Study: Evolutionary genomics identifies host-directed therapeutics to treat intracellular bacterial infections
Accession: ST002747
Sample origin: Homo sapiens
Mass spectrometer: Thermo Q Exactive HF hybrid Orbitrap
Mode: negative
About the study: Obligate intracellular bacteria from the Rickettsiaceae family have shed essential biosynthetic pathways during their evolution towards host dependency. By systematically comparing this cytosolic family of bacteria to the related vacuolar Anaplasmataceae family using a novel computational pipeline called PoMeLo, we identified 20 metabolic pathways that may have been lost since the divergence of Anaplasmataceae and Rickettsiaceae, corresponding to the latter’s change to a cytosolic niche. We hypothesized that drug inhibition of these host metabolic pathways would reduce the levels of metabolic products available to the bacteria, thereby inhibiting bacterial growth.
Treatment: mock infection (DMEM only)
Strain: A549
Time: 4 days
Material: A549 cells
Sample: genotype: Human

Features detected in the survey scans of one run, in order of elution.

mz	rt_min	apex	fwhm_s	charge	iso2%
218.9884	3.45	1.2e5	10	-	-
196.8113	3.45	1.2e5	8	-	-
217.8833	3.45	1.2e5	3	-	-
339.0083	3.45	1.1e5	9	-	-
178.9203	3.46	4.2e5	20	-	-
134.0306	3.46	3.1e5	14	-	-
135.0299	3.46	2.8e5	12	-	-
355.0201	3.46	1.8e5	15	-	-
214.9460	3.46	1.4e5	8	-	-
155.9519	3.46	1.1e5	4	-	-
217.1081	3.46	1.5e5	9	-	-
244.9854	3.46	1.4e5	15	-	-
238.0072	3.46	1.0e5	5	-	-
133.0505	3.47	1.9e5	13	-	-
144.9594	3.47	1.9e5	17	-	-
303.0700	3.47	1.5e5	9	-	-
92.0319	3.48	1.4e5	12	-	-
162.0296	3.48	1.2e5	6	-	-
89.2617	3.48	3.1e5	4	-	-
187.0608	3.48	3.0e5	6	-	-
88.7881	3.48	2.9e5	5	-	-
186.9937	3.49	4.3e5	7	-	-
235.0451	3.49	1.9e5	12	-	-
193.0869	3.49	1.0e5	8	-	-
135.0270	3.50	9.9e5	13	-	-
87.0088	3.50	8.5e5	15	-	-
233.0447	3.50	4.4e5	12	-	-
244.9680	3.50	3.6e5	17	-	-
321.0762	3.50	3.3e5	20	-	-
227.0673	3.50	2.6e5	6	-	-
127.8702	3.50	1.6e5	22	-	-
288.9858	3.50	1.5e5	12	-	-
188.9493	3.50	1.1e6	17	-	-
157.0117	3.50	8.4e5	21	-	-
232.9754	3.50	6.9e5	15	-	-
187.0884	3.50	4.7e5	3	-	-
231.9675	3.50	4.0e5	9	-	-
259.0012	3.50	3.3e5	11	-	-
125.0010	3.50	3.1e5	13	-	-
91.0192	3.50	2.8e5	5	-	-
